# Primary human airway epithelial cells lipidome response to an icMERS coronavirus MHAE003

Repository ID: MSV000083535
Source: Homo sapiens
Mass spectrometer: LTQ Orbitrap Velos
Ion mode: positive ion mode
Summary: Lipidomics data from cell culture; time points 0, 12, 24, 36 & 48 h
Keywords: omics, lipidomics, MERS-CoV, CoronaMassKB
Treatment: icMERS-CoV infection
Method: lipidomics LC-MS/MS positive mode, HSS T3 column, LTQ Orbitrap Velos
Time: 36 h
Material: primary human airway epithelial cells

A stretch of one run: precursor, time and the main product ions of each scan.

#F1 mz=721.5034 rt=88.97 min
184.1720 , 52; 397.3617 , 13; 527.4726 , 16; 578.1470 , 16; 595.5214 , 36; 597.6237 , 38; 632.8768 , 14; 636.3906 , 24
645.6002 , 17; 660.9131 , 26; 661.7903 , 35; 663.5892 , 39; 664.6864 , 17; 678.7881 , 18; 685.9070 , 13; 702.9169 , 45
703.8510 , 100; 704.8123 , 37

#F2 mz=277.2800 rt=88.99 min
133.1693 , 5; 138.1055 , 11; 165.2077 , 18; 167.1137 , 7; 191.1183 , 10; 193.2208 , 5; 203.2224 , 33; 204.1699 , 7
217.2739 , 35; 221.2783 , 26; 234.2784 , 9; 235.2689 , 39; 236.1600 , 8; 243.1768 , 6; 259.3183 , 100; 260.3170 , 10
270.7410 , 5; 277.2812 , 21

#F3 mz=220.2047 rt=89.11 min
111.0715 , 6; 114.1230 , 6; 128.1604 , 7; 135.1357 , 4; 160.1280 , 100; 161.1774 , 34; 163.1460 , 24; 164.2016 , 45
169.9742 , 3; 178.1873 , 54; 179.0520 , 8; 185.2225 , 10; 185.9930 , 4; 190.2240 , 18; 191.1369 , 25; 203.2189 , 51
203.9828 , 5

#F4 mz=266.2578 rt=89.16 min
152.1575 , 15; 153.1451 , 3; 166.2063 , 51; 180.2186 , 100; 181.1028 , 10; 195.1074 , 4; 206.2618 , 8; 207.2101 , 5
208.1699 , 11; 209.2323 , 85; 224.2242 , 6; 248.3054 , 24; 249.3120 , 11

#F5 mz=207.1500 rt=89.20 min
124.0965 , 100; 125.1614 , 33; 136.1710 , 14; 136.9366 , 19; 147.1883 , 15; 150.1664 , 66; 151.1687 , 15; 164.1469 , 49
165.1217 , 34; 167.0907 , 5; 170.0962 , 3

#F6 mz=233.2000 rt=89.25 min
173.1531 , 100; 174.0903 , 21; 175.1904 , 26; 192.0132 , 5; 208.2601 , 10; 218.2609 , 35

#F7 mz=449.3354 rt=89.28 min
99.0381 , 100; 123.1167 , 87; 181.9431 , 93; 285.6855 , 85; 288.2928 , 80; 308.6644 , 93; 331.9973 , 88; 337.2231 , 89

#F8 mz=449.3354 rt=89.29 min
290.2072 , 23; 291.2397 , 46; 308.3734 , 20; 309.3573 , 25; 319.2968 , 20; 333.6766 , 17; 343.2510 , 18; 364.2131 , 63
365.2579 , 32; 377.1469 , 19; 389.4023 , 81; 390.2719 , 34; 391.4079 , 93; 405.4539 , 25; 413.4933 , 56; 430.6950 , 33
432.4476 , 100; 433.3800 , 62

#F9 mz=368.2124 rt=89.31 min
103.0613 , 14; 115.1104 , 13; 226.0158 , 13; 227.2899 , 18; 280.2059 , 16; 281.3228 , 19; 283.2870 , 30; 287.2895 , 17
292.8797 , 27; 298.8466 , 13; 306.3825 , 18; 308.3764 , 100; 309.2473 , 20; 310.3426 , 47; 326.1977 , 49; 327.2443 , 12
332.2596 , 21; 333.4054 , 44

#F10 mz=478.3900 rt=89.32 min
102.1273 , 4; 167.9933 , 4; 304.9035 , 13; 322.9135 , 33; 360.8376 , 31; 418.8546 , 13; 419.8510 , 100; 437.8602 , 3

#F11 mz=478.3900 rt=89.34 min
253.3198 , 10; 347.3308 , 9; 361.0819 , 8; 390.4328 , 8; 392.7132 , 9; 393.4658 , 25; 394.4120 , 20; 415.3487 , 16
418.5061 , 53; 420.3756 , 28; 421.3314 , 20; 433.4963 , 22; 434.4575 , 16; 436.2878 , 9; 441.8005 , 12; 442.5310 , 11
459.6807 , 52; 460.5509 , 100

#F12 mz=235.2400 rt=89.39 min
95.1218 , 8; 119.1504 , 4; 122.1420 , 3; 127.1413 , 4; 136.1039 , 54; 139.1564 , 9; 153.1079 , 31; 153.8237 , 5
175.2063 , 65; 176.1850 , 10; 192.9572 , 100; 217.2574 , 70

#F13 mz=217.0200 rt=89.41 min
111.1423 , 5; 117.0938 , 3; 126.1630 , 6; 129.1044 , 7; 139.9273 , 4; 143.1152 , 19; 157.1789 , 100; 158.0758 , 38
160.1555 , 12; 161.0810 , 4; 172.2021 , 4; 175.2139 , 25; 176.1080 , 25; 184.2032 , 4; 199.2183 , 64; 200.2361 , 15

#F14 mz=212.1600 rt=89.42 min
86.1136 , 4; 97.1210 , 13; 114.0625 , 15; 115.1331 , 3; 125.0878 , 8; 126.1067 , 29; 137.1828 , 4; 140.1046 , 62
141.1484 , 7; 152.1449 , 19; 155.1660 , 100; 156.1752 , 9

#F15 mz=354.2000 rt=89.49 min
103.1183 , 100; 118.1602 , 37; 175.1378 , 53; 335.3564 , 5; 337.3702 , 32

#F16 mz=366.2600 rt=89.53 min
235.2148 , 6; 238.8879 , 8; 263.8180 , 6; 277.1084 , 6; 278.3376 , 7; 279.1946 , 8; 281.1347 , 14; 306.2919 , 43
307.3044 , 10; 308.2453 , 20; 309.1414 , 10; 310.2091 , 7; 324.3286 , 16; 325.2846 , 7; 331.3960 , 12; 339.3784 , 8
348.3933 , 100; 349.2756 , 39

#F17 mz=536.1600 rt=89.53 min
149.0444 , 55; 167.0550 , 20; 221.0837 , 10; 223.0631 , 10; 281.0504 , 62; 299.0610 , 100; 302.9075 , 11; 320.9184 , 21
322.9137 , 10; 341.0170 , 7; 344.9753 , 28; 358.8427 , 19; 359.0273 , 18; 392.8496 , 9; 415.0353 , 31; 417.8560 , 68
451.8610 , 8; 476.8690 , 41

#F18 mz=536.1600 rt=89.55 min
281.1816 , 18; 476.0831 , 3; 477.0844 , 5; 503.2948 , 38; 517.7332 , 6; 519.2712 , 100

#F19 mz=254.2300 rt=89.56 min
138.1668 , 33; 152.1816 , 15; 154.1805 , 18; 168.1495 , 3; 178.2304 , 16; 179.2133 , 11; 194.1922 , 15; 196.2318 , 71
197.2122 , 49; 211.2540 , 5; 212.1999 , 10; 235.2865 , 42; 236.2778 , 100; 237.2780 , 42

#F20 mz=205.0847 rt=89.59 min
96.0302 , 5; 143.0303 , 10; 147.1313 , 15; 149.1561 , 100; 163.1115 , 56; 164.1339 , 8; 177.0746 , 16; 187.2081 , 18
188.2110 , 8

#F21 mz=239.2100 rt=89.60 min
140.1750 , 22; 178.8731 , 37; 182.1743 , 100; 183.0014 , 4; 196.1950 , 35; 197.2043 , 26; 222.2550 , 78; 223.2612 , 5

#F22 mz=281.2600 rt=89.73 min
95.1024 , 8; 102.0276 , 8; 137.1665 , 13; 140.1743 , 33; 151.1619 , 30; 153.9961 , 23; 155.1142 , 12; 156.1974 , 10
166.2142 , 37; 167.1687 , 32; 183.1944 , 23; 184.2113 , 11; 184.9337 , 10; 206.2210 , 75; 207.2191 , 100; 208.2196 , 13
239.2353 , 33; 265.1792 , 13

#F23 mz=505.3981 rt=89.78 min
174.1594 , 10; 221.1560 , 8; 281.2684 , 10; 283.2563 , 8; 401.7671 , 9; 417.3649 , 14; 420.1693 , 18; 421.1230 , 9
443.4918 , 8; 447.3344 , 28; 447.9765 , 11; 461.3651 , 7; 463.3728 , 12; 469.4606 , 16; 486.5222 , 9; 487.5129 , 100
488.4484 , 21; 497.2099 , 42

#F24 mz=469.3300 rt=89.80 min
213.2288 , 20; 329.3781 , 23; 351.7215 , 10; 357.7159 , 9; 381.3959 , 10; 384.2782 , 22; 385.3727 , 40; 387.4227 , 15
409.2964 , 68; 410.2199 , 28; 411.4285 , 45; 427.4796 , 18; 439.5185 , 11; 442.4681 , 12; 450.9504 , 35; 451.7536 , 100
452.5088 , 76; 461.1446 , 18

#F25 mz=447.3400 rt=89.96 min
141.1582 , 54; 141.8657 , 3; 149.1365 , 5; 289.2493 , 100; 307.3626 , 28; 362.2424 , 6; 387.3618 , 6; 388.3807 , 4
389.2388 , 5; 412.4105 , 4; 429.4250 , 23; 430.4508 , 20; 431.3628 , 30; 438.8380 , 6

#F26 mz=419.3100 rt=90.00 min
148.9891 , 15; 221.2287 , 3; 275.2123 , 100; 293.2934 , 29; 335.2603 , 4; 343.4056 , 3; 359.2954 , 10; 361.3070 , 8
401.4170 , 25

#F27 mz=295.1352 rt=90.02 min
98.0887 , 46; 123.1662 , 27; 141.1259 , 51; 179.2171 , 45; 184.9345 , 22; 207.2481 , 22; 212.2221 , 18; 217.8930 , 17
221.1502 , 47; 221.8560 , 19; 235.2915 , 64; 249.2981 , 65; 259.3150 , 100; 268.7775 , 18; 279.3253 , 20
